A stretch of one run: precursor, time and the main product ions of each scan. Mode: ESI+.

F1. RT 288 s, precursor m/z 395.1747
98.0967 (100) 182.1536 (16)
197.2008 (5) 311.1166 (49)
312.1190 (3) 333.0746 (3)
363.0861 (3) 377.3535 (3)

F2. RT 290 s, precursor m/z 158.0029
55.9351 (12) 72.9377 (2)
74.9381 (10) 76.9335 (5)
78.9975 (19) 90.9482 (3)
92.9484 (2) 97.0080 (26)
102.0917 (4) 106.9922 (100)
115.9643 (23) 117.9597 (16)
125.0026 (86) 128.9509 (16)
130.0081 (2) 133.9746 (4)
135.9454 (8) 135.9699 (2)
146.9613 (4) 153.9558 (2)
158.0026 (2)

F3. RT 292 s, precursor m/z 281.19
55.0550 (14) 57.0342 (10)
67.0548 (14) 69.0342 (23)
69.0705 (16) 81.0704 (19)
83.0498 (12) 83.0859 (14)
95.0860 (44) 107.0858 (48)
109.1015 (28) 133.1013 (14)
135.0805 (41) 147.0805 (15)
147.1166 (11) 161.0960 (21)
173.0961 (49) 183.1167 (13)
185.0957 (19) 187.1116 (26)
197.0962 (40) 197.1321 (24)
199.1117 (47) 210.1029 (14)
211.1116 (87) 212.1167 (15)
213.1275 (13) 225.1273 (100)
226.1318 (11) 238.1349 (15)
239.1428 (51) 252.1505 (12)
253.1585 (10) 253.1951 (12)
266.1667 (10) 281.1898 (91)

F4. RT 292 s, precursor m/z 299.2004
55.0549 (11) 57.0707 (16)
60.0451 (8) 67.0549 (6)
69.0704 (6) 81.0704 (13)
83.0860 (16) 85.0654 (15)
95.0858 (9) 99.0808 (9)
109.1017 (9) 147.0804 (80)
149.0966 (7) 159.0807 (12)
161.0960 (11) 173.0961 (39)
184.0887 (17) 185.0959 (15)
187.1117 (41) 197.0959 (13)
198.1036 (6) 199.1116 (100)
200.1155 (11) 201.1272 (43)
211.1117 (55) 212.1158 (7)
213.1274 (58) 214.1312 (6)
215.1428 (11) 225.1275 (31)
227.1430 (8) 239.1431 (16)
241.1590 (8) 255.1746 (6)
281.1899 (28) 299.2007 (25)

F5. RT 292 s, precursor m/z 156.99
74.9381 (32) 78.9975 (15)
92.9485 (9) 97.0079 (27)
106.9922 (83) 110.0714 (2)
115.9643 (100) 116.9730 (2)
125.0026 (90) 126.9555 (2)
133.9746 (18)

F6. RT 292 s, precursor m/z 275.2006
55.0549 (24) 57.0705 (6)
67.0548 (31) 69.0705 (31)
79.0547 (23) 81.0703 (36)
83.0859 (21) 91.0546 (55)
93.0703 (29) 95.0494 (7)
95.0856 (30) 105.0701 (89)
107.0859 (32) 109.1014 (23)
111.0807 (6) 117.0699 (8)
119.0856 (76) 121.0648 (6)
121.1015 (28) 131.0854 (30)
133.1012 (96) 135.0806 (7)
135.1166 (8) 145.1009 (32)
147.1167 (82) 149.0962 (9)
157.1017 (16) 159.1166 (35)
161.1324 (27) 163.1119 (6)
173.1327 (20) 191.1428 (16)
201.1278 (7) 215.1430 (6)
257.1906 (19) 275.2004 (100)

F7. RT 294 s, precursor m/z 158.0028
55.9351 (12) 72.9375 (2)
74.9380 (10) 76.9334 (6)
78.9975 (18) 88.9688 (2)
90.9480 (3) 92.9484 (3)
97.0079 (30) 102.0917 (4)
106.9921 (99) 107.9507 (3)
115.9642 (28) 117.9596 (18)
125.0025 (100) 128.9507 (15)
130.0079 (2) 133.9746 (5)
135.9452 (8) 135.9698 (3)
146.9610 (5) 148.0181 (2)
153.9555 (3) 158.0026 (2)

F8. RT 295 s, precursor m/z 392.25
57.0706 (14) 71.0861 (14)
149.0232 (100) 150.0265 (13)
392.2489 (5)

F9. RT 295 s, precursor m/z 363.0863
249.0918 (5) 274.0625 (3)
277.0857 (100) 278.0883 (10)
291.0647 (5) 304.0732 (3)
305.0805 (54) 306.0835 (5)
319.0587 (5) 320.0668 (7)
333.0754 (90) 334.0788 (9)
335.0906 (5) 363.0859 (53)

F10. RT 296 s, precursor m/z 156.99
74.9381 (29) 78.9975 (14)
92.9485 (9) 97.0080 (24)
102.0916 (2) 106.9922 (75)
110.0716 (2) 115.9643 (100)
125.0026 (74) 133.9746 (16)

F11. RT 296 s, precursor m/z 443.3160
81.0704 (14) 93.0702 (15)
95.0858 (17) 105.0701 (5)
107.0856 (16) 109.1014 (27)
119.0856 (13) 121.1012 (28)
123.1169 (13) 133.1012 (71)
135.1167 (6) 145.1008 (19)
147.1167 (27) 149.1325 (12)
151.1124 (18) 159.1167 (24)
163.1122 (6) 165.1273 (85)
171.1171 (14) 173.1324 (14)
175.1117 (14) 175.1479 (12)
177.1276 (6) 193.1221 (100)
194.1261 (11) 197.1322 (13)
199.1483 (16) 213.1644 (11)
217.1585 (11) 231.1729 (20)
235.1692 (10) 241.1570 (6)
389.2825 (12) 407.2933 (19)
425.3056 (32) 443.3153 (12)

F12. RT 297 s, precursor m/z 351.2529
55.0548 (15) 65.0943 (10)
67.0548 (37) 69.0703 (15)
79.0547 (39) 81.0704 (52)
83.0860 (11) 91.0545 (32)
93.0702 (73) 95.0859 (42)
105.0701 (54) 107.0858 (64)
109.1013 (23) 117.0699 (10)
119.0856 (73) 121.1013 (57)
131.0855 (27) 133.1011 (91)
135.1167 (63) 143.0852 (13)
145.1009 (36) 147.1167 (88)
149.1324 (39) 157.1015 (16)
159.1165 (35) 161.1324 (57)
163.1478 (9) 171.1166 (21)
173.1321 (21) 175.1479 (21)
185.1325 (26) 199.1476 (12)
231.2097 (8) 241.1945 (23)
259.2054 (100) 260.2080 (9)

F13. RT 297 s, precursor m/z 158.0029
55.9351 (12) 72.9376 (2)
74.9380 (10) 76.9334 (6)
78.9975 (18) 88.9688 (2)
90.9480 (2) 92.9483 (3)
97.0079 (31) 102.0916 (4)
106.9921 (95) 107.9506 (2)
115.9642 (27) 117.9595 (18)
125.0025 (100) 128.9507 (15)
130.0078 (2) 133.9745 (5)
135.9452 (7) 135.9698 (3)
146.9610 (4) 153.9556 (3)
158.0025 (2)

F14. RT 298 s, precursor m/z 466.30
72.0816 (2) 85.8729 (2)
120.0807 (4) 121.1003 (2)
145.1804 (2) 154.1616 (2)
155.8591 (2) 200.8563 (2)
277.8462 (2) 291.1948 (2)
466.3006 (100)

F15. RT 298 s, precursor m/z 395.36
57.0705 (4) 85.0655 (2)
97.1016 (3) 98.0968 (100)
99.1001 (3) 180.1750 (4)
182.1538 (15) 197.2011 (78)
198.1852 (5) 198.2045 (6)
311.1169 (43) 312.1190 (4)
377.3524 (33) 378.3547 (4)
395.3633 (22)

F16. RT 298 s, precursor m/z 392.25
57.0706 (9) 71.0863 (13)
149.0235 (100) 150.0264 (11)
321.1672 (2) 392.2484 (12)

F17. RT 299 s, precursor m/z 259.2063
55.0550 (9) 67.0549 (29)
69.0706 (12) 79.0550 (16)
81.0705 (33) 91.0549 (29)
93.0706 (32) 95.0861 (27)
105.0704 (70) 107.0861 (24)
109.1016 (16) 117.0702 (17)
119.0861 (70) 121.1017 (16)
129.0703 (11) 131.0860 (30)
133.1016 (89) 135.1171 (12)
143.0861 (17) 145.1013 (29)
147.1171 (72) 149.1328 (10)
157.1016 (19) 159.1172 (46)
161.1328 (47) 171.1173 (24)
173.1329 (26) 175.1485 (21)
185.1331 (25) 199.1483 (17)
201.1640 (13) 207.8761 (13)
213.1643 (8) 225.8866 (10)
241.1958 (32) 259.2061 (100)

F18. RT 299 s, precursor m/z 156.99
74.9382 (29) 78.9977 (14)
92.9487 (9) 97.0082 (24)
106.9924 (70) 115.9645 (100)
116.9734 (2) 125.0029 (77)
133.9749 (17)

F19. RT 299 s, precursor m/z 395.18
57.0706 (4) 96.0814 (3)
98.0970 (100) 99.1002 (3)
182.1546 (14) 197.2014 (29)
311.1177 (49) 312.1209 (3)
363.0853 (3) 377.3534 (14)

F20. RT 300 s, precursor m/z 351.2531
55.0548 (10) 65.0490 (10)
67.0548 (40) 69.0704 (13)
79.0547 (41) 81.0704 (60)
83.0860 (14) 91.0547 (34)
93.0702 (78) 95.0859 (47)
105.0701 (54) 107.0858 (64)
109.1016 (22) 117.0697 (14)
119.0856 (67) 121.1012 (62)
123.1169 (6) 129.0698 (6)
131.0852 (27) 133.1011 (93)
135.1168 (77) 145.1012 (40)
147.1167 (100) 149.1322 (45)
157.1011 (15) 159.1166 (44)
161.1323 (66) 163.1472 (10)
171.1165 (31) 173.1324 (24)
175.1479 (28) 185.1323 (22)
199.1481 (16) 241.1949 (29)
259.2053 (92) 260.2086 (15)

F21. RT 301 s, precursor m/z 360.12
65.8999 (6) 93.0701 (2)
269.0782 (7) 270.0888 (11)
271.0917 (2) 297.0741 (2)
298.0830 (84) 299.0864 (35)
301.0695 (6) 313.0700 (63)
314.0738 (25) 315.0843 (11)
316.0904 (3) 325.0700 (7)
326.0767 (18) 327.0817 (5)
329.0648 (57) 330.0693 (19)
343.0811 (33) 344.0855 (19)
345.0886 (6) 360.1154 (100)

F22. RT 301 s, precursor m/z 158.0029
55.9351 (11) 74.9380 (11)
76.9334 (6) 78.9975 (19)
88.9689 (2) 90.9480 (3)
92.9484 (4) 97.0079 (32)
102.0916 (4) 106.9921 (94)
107.9506 (2) 115.9642 (32)
117.9596 (20) 125.0025 (100)
128.9507 (14) 133.9746 (5)
135.9452 (7) 135.9698 (3)
146.9611 (4) 148.0181 (2)
153.9554 (2) 158.0026 (2)

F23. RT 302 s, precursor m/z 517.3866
68.0572 (2) 130.9974 (3)
170.8861 (3) 276.6982 (2)
300.3250 (2) 398.7099 (3)
436.7305 (2) 487.3758 (100)
488.3767 (15) 515.8159 (3)
517.3862 (92)

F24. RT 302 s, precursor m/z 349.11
263.1062 (4) 288.0778 (5)
291.1012 (100) 292.1046 (12)
305.0803 (7) 316.0730 (4)
318.0881 (8) 319.0960 (50)
320.0994 (7) 333.0756 (4)
334.0829 (8) 349.1068 (53)

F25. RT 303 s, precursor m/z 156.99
74.9381 (31) 78.9975 (13)
92.9485 (10) 97.0079 (22)
102.0916 (2) 106.9922 (69)
110.0716 (2) 115.9643 (100)
125.0026 (75) 133.9746 (17)

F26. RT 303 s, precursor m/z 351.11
264.1095 (5) 277.0811 (2)
289.0818 (6) 290.0874 (2)
291.1010 (15) 292.1046 (100)
293.1075 (20) 305.0769 (2)
306.0836 (8) 317.0767 (4)
318.0829 (2) 319.0930 (11)
320.0653 (3) 320.0993 (54)
321.1024 (13) 334.0791 (4)
335.0863 (8) 351.1128 (15)

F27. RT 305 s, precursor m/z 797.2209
60.0874 (3) 174.1303 (3)
184.0732 (2) 403.1139 (14)
417.0940 (100) 418.0973 (13)

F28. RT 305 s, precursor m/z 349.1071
57.0341 (3) 67.0547 (3)
79.0545 (2) 81.0703 (5)
91.0546 (2) 93.0702 (2)
95.0861 (3) 107.0857 (3)
121.1012 (3) 133.1015 (3)
145.1010 (3) 159.1170 (2)
263.1055 (4) 288.0776 (5)
291.1013 (100) 292.1053 (12)
305.0805 (7) 316.0729 (4)
318.0883 (8) 319.0961 (53)
320.0994 (6) 333.0750 (3)
334.0831 (7) 349.1067 (50)

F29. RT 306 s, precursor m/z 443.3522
55.0549 (11) 67.0549 (10)
69.0705 (22) 81.0704 (40)
83.0861 (17) 93.0703 (29)
95.0860 (98) 97.0652 (36)
97.1017 (11) 105.0703 (22)
107.0859 (81) 109.1015 (64)
111.0807 (11) 119.0858 (48)
121.1014 (99) 123.1170 (37)
133.1013 (46) 135.1169 (79)
137.1325 (15) 147.1169 (53)
149.1325 (59) 159.1168 (17)
161.1325 (47) 163.1481 (57)
173.1326 (14) 175.1482 (34)
177.1638 (19) 181.1225 (10)
187.1481 (15) 189.1638 (38)
191.1794 (35) 195.1376 (11)
201.1640 (18) 203.1794 (100)
217.1950 (28) 221.1537 (11)

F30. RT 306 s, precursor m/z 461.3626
69.0704 (14) 81.0704 (28)
83.0861 (17) 93.0702 (24)
95.0859 (82) 97.0650 (12)
105.0701 (13) 107.0857 (58)
109.1014 (74) 111.0807 (14)
119.0856 (33) 121.1013 (100)
123.1171 (31) 133.1012 (40)
135.1169 (68) 147.1167 (38)
149.1323 (49) 159.1169 (13)
161.1324 (45) 163.1481 (64)
173.1326 (14) 175.1478 (23)
177.1638 (14) 179.1429 (14)
181.1230 (14) 187.1483 (20)
189.1632 (20) 191.1799 (23)
195.1381 (13) 201.1636 (13)
203.1793 (62) 207.1382 (14)
217.1944 (20) 221.1532 (14)
263.2002 (13) 443.3522 (12)

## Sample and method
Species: Euphorbiaceae
Acquired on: Q-Exactive Plus
Preparation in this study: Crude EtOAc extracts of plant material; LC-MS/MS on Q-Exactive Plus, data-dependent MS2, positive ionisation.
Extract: ethyl acetate
Material: plant crude extract
Setting: New Caledonia
Method: Q-Exactive Plus, ddMS2, positive mode
Study: New Caledonian Euphorbiaceae part2
